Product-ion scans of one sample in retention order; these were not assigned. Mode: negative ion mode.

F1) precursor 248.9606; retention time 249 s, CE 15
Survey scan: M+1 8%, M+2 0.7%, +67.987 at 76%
(116.928 1.000), (139.213 0.479), (112.987 0.225), (236.961 0.211)

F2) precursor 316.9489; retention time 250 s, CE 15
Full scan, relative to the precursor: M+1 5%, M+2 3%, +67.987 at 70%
(154.948 1.000), (116.929 0.782), (112.985 0.695), (154.981 0.636), (181.859 0.600), (186.854 0.563), (218.857 0.491), (245.885 0.491), (227.037 0.382), (226.874 0.345), (301.850 0.345), (227.881 0.327), (206.870 0.309), (228.891 0.309), (284.829 0.291), (112.981 0.175)

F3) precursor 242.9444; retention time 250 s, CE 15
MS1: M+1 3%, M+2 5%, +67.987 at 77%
(86.974 1.000), (174.954 0.862), (130.965 0.741), (118.967 0.707), (159.894 0.448), (78.960 0.414), (228.968 0.396), (99.924 0.276), (150.897 0.276), (116.928 0.259)

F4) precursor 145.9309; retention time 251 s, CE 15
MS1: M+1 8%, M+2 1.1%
(92.864 1.000), (94.100 0.923), (68.948 0.615), (82.972 0.539)

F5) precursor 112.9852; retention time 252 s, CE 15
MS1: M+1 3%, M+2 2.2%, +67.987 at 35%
(99.927 1.000), (73.787 0.682)

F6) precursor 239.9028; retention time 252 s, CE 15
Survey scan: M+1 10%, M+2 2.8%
(150.917 1.000), (171.954 0.969), (177.094 0.785), (153.094 0.677), (148.923 0.662), (225.867 0.584), (132.906 0.554), (155.992 0.477), (196.148 0.461), (148.898 0.338), (224.862 0.323), (135.866 0.308), (165.902 0.308), (157.987 0.303), (151.924 0.292), (174.956 0.292), (160.892 0.261), (127.114 0.256)

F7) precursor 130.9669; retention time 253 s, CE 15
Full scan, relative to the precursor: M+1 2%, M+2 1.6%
(124.876 1.000)

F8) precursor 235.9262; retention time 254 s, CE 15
(218.864 1.000), (171.081 0.515), (159.893 0.271), (163.898 0.217), (220.859 0.217), (216.864 0.203), (102.949 0.190), (160.895 0.190)

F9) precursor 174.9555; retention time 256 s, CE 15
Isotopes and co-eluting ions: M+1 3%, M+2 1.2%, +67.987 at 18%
(84.076 1.000), (116.942 0.947), (115.920 0.631), (131.076 0.391)

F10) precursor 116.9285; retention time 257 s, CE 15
(99.925 1.000), (116.928 0.250), (100.926 0.177)

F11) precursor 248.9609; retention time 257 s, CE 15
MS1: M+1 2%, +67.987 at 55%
(223.041 1.000), (195.046 0.713), (224.044 0.631), (136.922 0.597), (209.059 0.526), (166.865 0.456), (144.887 0.316), (160.016 0.298), (180.057 0.298), (223.754 0.281), (224.052 0.246), (119.154 0.246), (195.041 0.224)

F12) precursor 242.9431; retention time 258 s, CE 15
(118.966 1.000), (130.964 0.861), (86.977 0.815), (227.855 0.569), (116.929 0.461), (223.859 0.400), (133.032 0.354), (226.879 0.308), (224.860 0.277), (225.870 0.261), (102.970 0.231), (152.916 0.231), (162.894 0.231), (153.015 0.215), (208.867 0.215)

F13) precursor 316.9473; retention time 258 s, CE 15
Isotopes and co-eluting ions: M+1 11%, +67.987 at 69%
(230.892 1.000), (228.894 0.996), (112.984 0.771), (165.905 0.586), (280.797 0.586), (208.865 0.569), (243.864 0.535), (177.128 0.483), (210.881 0.414), (226.868 0.414), (206.896 0.379), (116.929 0.328), (99.924 0.293), (273.886 0.293), (245.824 0.290), (228.885 0.243)

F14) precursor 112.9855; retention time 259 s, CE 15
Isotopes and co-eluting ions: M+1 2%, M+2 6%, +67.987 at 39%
(56.915 1.000), (91.905 0.949), (105.925 0.322), (99.927 0.298)

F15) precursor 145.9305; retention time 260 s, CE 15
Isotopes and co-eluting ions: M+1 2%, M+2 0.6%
(51.233 1.000)

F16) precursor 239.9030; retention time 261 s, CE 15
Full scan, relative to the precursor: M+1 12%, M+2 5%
(132.905 1.000), (148.899 0.896), (150.915 0.812), (149.907 0.792), (86.975 0.729), (225.870 0.708), (146.961 0.625), (136.038 0.542), (130.966 0.521), (131.908 0.433), (147.894 0.417), (154.947 0.312)

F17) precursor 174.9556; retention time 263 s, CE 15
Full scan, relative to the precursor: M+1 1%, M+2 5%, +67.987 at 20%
(169.036 1.000), (130.965 0.854), (76.922 0.625), (82.060 0.625), (108.049 0.500), (137.934 0.438), (156.930 0.396), (160.005 0.396), (146.961 0.333), (157.802 0.333), (104.975 0.312)

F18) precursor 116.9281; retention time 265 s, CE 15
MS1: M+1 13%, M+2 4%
(99.926 1.000), (100.926 0.195), (116.928 0.159), (80.249 0.133)

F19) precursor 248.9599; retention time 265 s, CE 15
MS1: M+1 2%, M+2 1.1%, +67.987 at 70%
(134.057 1.000), (162.057 0.698), (204.998 0.211), (134.064 0.131)

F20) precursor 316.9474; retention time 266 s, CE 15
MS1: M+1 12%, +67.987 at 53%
(227.879 1.000), (112.984 0.849), (116.928 0.753), (272.886 0.671), (271.872 0.616), (281.809 0.493), (252.844 0.452), (164.962 0.397), (209.838 0.384), (226.874 0.233), (209.248 0.219), (228.897 0.219), (98.024 0.205), (277.866 0.205)

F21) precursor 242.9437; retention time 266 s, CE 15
(130.966 1.000), (225.869 0.849), (116.925 0.667), (156.892 0.576), (150.903 0.545), (182.920 0.545), (206.826 0.515), (104.011 0.485)

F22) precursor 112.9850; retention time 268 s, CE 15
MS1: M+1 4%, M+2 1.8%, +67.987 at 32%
(99.925 1.000), (72.185 0.819), (104.770 0.750), (51.318 0.361), (54.133 0.319), (86.621 0.274), (71.892 0.264), (84.880 0.231), (55.415 0.208), (78.817 0.208), (97.622 0.208)

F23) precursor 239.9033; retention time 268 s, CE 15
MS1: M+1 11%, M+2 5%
(162.895 1.000), (174.955 0.736), (148.899 0.586), (207.860 0.585), (146.958 0.509), (94.983 0.415), (148.904 0.406), (134.906 0.392), (164.897 0.391), (150.915 0.358), (220.825 0.358), (130.967 0.321), (133.082 0.321), (149.907 0.283), (132.903 0.264)

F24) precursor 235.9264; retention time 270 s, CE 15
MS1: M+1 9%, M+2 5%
(102.949 1.000), (131.896 0.648), (160.894 0.574), (107.070 0.519), (148.922 0.444), (159.894 0.389), (149.921 0.315), (155.107 0.278), (158.896 0.278)

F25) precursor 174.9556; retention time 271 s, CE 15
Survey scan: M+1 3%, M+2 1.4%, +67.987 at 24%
(165.183 1.000), (163.030 0.727), (86.973 0.697), (102.103 0.667), (159.848 0.515)

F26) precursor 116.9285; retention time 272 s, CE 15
(116.927 1.000), (78.002 0.597), (99.929 0.537), (99.925 0.498)

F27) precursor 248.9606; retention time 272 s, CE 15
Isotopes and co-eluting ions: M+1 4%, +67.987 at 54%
(112.988 1.000), (160.993 0.830), (136.932 0.302), (116.926 0.283), (148.896 0.283)

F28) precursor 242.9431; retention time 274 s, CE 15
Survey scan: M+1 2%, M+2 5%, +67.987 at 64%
(171.103 1.000), (86.977 0.782), (207.857 0.491), (130.966 0.455), (174.956 0.382), (209.864 0.364), (205.858 0.345), (164.895 0.309), (208.869 0.309), (102.970 0.307), (187.004 0.291), (151.914 0.255), (152.921 0.255)

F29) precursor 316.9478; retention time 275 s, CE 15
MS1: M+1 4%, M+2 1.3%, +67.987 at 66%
(228.895 1.000), (136.937 0.925), (250.148 0.725), (124.050 0.625), (226.876 0.625), (205.989 0.600), (117.952 0.525), (280.793 0.500), (225.096 0.450), (271.040 0.450), (300.854 0.400), (228.876 0.375), (282.795 0.375)

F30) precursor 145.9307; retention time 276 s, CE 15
(57.710 1.000), (129.795 1.000), (109.611 0.731), (55.712 0.672), (105.723 0.642), (106.508 0.597), (78.058 0.492), (138.296 0.418), (128.241 0.354), (78.237 0.352), (77.566 0.313), (95.525 0.307), (98.036 0.299), (91.534 0.254), (75.822 0.224), (94.205 0.209)

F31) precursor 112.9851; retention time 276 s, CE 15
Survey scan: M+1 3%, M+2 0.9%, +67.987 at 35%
(97.932 1.000)

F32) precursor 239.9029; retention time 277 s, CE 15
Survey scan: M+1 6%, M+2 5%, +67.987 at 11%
(150.917 1.000), (130.967 0.718), (164.929 0.667), (148.903 0.641), (132.906 0.615), (160.893 0.615), (149.909 0.346), (133.155 0.333), (207.105 0.321), (164.897 0.295), (207.860 0.295), (76.968 0.269), (162.890 0.205), (148.895 0.192), (206.776 0.179)

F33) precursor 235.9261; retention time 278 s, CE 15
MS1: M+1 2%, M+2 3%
(159.894 1.000), (150.094 0.618), (220.863 0.473), (94.980 0.382), (102.937 0.345), (146.927 0.345), (146.936 0.345), (131.898 0.327), (102.949 0.309), (142.892 0.273)

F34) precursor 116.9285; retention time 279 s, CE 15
(99.928 1.000), (116.928 0.583), (83.903 0.483), (58.959 0.385), (113.043 0.385), (50.004 0.220), (113.035 0.209)

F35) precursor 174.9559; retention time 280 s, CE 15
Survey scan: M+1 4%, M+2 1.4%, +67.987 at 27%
(130.968 1.000), (159.889 0.533), (51.819 0.500)

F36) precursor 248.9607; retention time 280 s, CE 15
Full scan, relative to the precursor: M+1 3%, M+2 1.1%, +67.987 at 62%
(82.571 1.000), (100.928 0.718), (142.067 0.478), (54.020 0.411)

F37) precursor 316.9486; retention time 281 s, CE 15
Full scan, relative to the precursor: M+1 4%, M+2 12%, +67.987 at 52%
(112.986 1.000), (208.867 0.778), (206.872 0.694), (136.921 0.639), (228.898 0.639), (226.876 0.583), (227.877 0.583), (192.874 0.472), (229.889 0.417)

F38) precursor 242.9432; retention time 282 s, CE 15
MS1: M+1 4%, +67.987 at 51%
(133.902 1.000), (130.967 0.852), (175.053 0.702), (208.864 0.501), (130.970 0.421)

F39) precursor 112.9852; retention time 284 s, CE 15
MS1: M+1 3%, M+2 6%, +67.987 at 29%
(99.925 1.000), (110.119 0.673), (110.368 0.582), (73.964 0.563), (90.824 0.563), (91.284 0.509), (105.211 0.473), (71.367 0.309), (55.137 0.291), (61.590 0.291), (77.325 0.273), (54.229 0.270)

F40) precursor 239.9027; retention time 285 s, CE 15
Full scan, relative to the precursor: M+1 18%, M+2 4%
(146.964 1.000), (84.959 0.690), (150.915 0.605), (132.903 0.521), (222.860 0.521), (152.913 0.451), (148.900 0.437), (76.970 0.408), (154.951 0.394), (167.890 0.380), (151.898 0.324), (171.099 0.324), (132.130 0.310), (161.894 0.268), (177.871 0.268), (125.083 0.239), (131.896 0.211), (237.227 0.197)

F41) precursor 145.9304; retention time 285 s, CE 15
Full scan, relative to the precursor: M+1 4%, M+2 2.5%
(97.455 1.000)

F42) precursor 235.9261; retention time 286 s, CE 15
(220.860 1.000), (171.105 0.995), (102.947 0.688), (149.910 0.667), (101.939 0.524), (130.911 0.500), (146.937 0.500), (101.942 0.372), (100.931 0.354), (168.103 0.333), (219.861 0.333), (203.830 0.312), (171.100 0.213)

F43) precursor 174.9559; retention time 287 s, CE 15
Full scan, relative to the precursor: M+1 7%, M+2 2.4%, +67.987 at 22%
(86.976 1.000), (104.918 0.963), (148.840 0.815), (112.893 0.685), (155.155 0.611), (146.961 0.481), (82.877 0.370), (146.843 0.352), (57.027 0.296)

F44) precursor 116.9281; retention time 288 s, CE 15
(99.926 1.000), (90.957 0.298), (116.928 0.231), (100.140 0.203), (100.927 0.190)

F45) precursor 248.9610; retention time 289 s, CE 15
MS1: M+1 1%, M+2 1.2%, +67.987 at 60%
(103.921 1.000), (95.076 0.579), (206.859 0.579)

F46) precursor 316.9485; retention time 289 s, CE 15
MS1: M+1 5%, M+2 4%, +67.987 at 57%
(112.983 1.000), (226.884 0.456), (230.891 0.323), (244.883 0.323), (228.899 0.289), (232.901 0.256), (257.087 0.245), (210.884 0.223), (229.078 0.211), (256.820 0.211), (180.922 0.200), (226.874 0.200), (211.089 0.189), (270.215 0.178), (185.942 0.167), (202.966 0.167)

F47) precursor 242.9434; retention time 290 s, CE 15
(86.975 1.000), (134.064 0.750), (154.949 0.725), (165.183 0.725), (173.021 0.625), (155.109 0.600), (134.957 0.525), (149.958 0.500), (173.078 0.475), (164.898 0.450), (130.967 0.425), (116.927 0.375), (133.903 0.375), (224.861 0.375), (225.866 0.375), (142.966 0.350), (174.954 0.350)

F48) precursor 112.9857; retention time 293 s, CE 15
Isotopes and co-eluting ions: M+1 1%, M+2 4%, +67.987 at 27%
(99.924 1.000), (99.921 0.717), (83.669 0.238)

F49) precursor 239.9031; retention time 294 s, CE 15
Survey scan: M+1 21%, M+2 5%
(132.905 1.000), (224.862 0.312), (150.912 0.210), (162.893 0.203), (109.043 0.196), (171.100 0.182), (148.899 0.174), (172.992 0.167), (195.063 0.167), (151.924 0.138), (151.157 0.130), (102.971 0.109), (222.860 0.109)

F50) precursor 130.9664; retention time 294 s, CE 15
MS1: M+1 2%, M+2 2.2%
(88.536 1.000), (59.321 0.744), (107.850 0.385)

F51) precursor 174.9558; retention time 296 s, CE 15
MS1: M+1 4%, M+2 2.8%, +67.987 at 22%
(127.091 1.000), (102.972 0.804), (103.952 0.661), (134.061 0.518), (109.886 0.464), (90.971 0.303), (160.887 0.303), (170.124 0.286)

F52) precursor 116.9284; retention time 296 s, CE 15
(116.930 1.000), (99.926 0.843), (100.928 0.410)

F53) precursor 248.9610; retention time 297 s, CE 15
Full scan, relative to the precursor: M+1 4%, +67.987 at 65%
(185.881 1.000), (180.913 0.936), (201.012 0.871), (245.102 0.709), (152.916 0.677), (92.903 0.484), (157.886 0.484)

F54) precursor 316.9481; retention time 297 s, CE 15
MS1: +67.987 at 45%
(154.948 1.000), (226.881 1.000), (276.913 0.756), (228.892 0.732), (174.955 0.610), (136.921 0.537), (208.867 0.488), (272.882 0.488)

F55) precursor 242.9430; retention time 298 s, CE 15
(207.856 1.000), (130.966 0.811), (176.824 0.581), (200.884 0.500), (146.959 0.446), (187.007 0.284), (226.872 0.284), (164.896 0.243), (208.869 0.216)

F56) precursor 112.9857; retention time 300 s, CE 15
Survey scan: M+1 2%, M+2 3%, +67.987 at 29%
(99.927 1.000)

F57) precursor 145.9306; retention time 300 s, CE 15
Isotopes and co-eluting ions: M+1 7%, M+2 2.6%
(87.080 1.000), (99.927 0.922), (63.280 0.833)

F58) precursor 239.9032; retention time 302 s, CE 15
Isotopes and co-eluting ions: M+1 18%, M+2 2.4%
(148.899 1.000), (150.905 0.625), (224.865 0.625), (222.863 0.500), (161.890 0.476), (146.961 0.438), (162.891 0.438), (132.904 0.396), (152.915 0.375), (171.104 0.354), (130.968 0.333), (207.857 0.333), (160.892 0.312), (147.904 0.292)

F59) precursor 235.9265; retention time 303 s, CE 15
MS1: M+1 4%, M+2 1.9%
(219.861 1.000), (179.849 0.938), (224.023 0.562), (144.891 0.438), (149.908 0.417), (102.948 0.396), (145.929 0.396), (148.919 0.396), (101.942 0.354), (143.890 0.354), (101.936 0.333), (145.914 0.312), (150.034 0.292), (160.892 0.292), (220.859 0.292)

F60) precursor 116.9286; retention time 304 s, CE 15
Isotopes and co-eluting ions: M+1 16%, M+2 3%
(99.926 1.000), (116.927 0.312), (112.976 0.161), (99.923 0.145)

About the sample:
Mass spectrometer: Waters SYNAPT G2-S
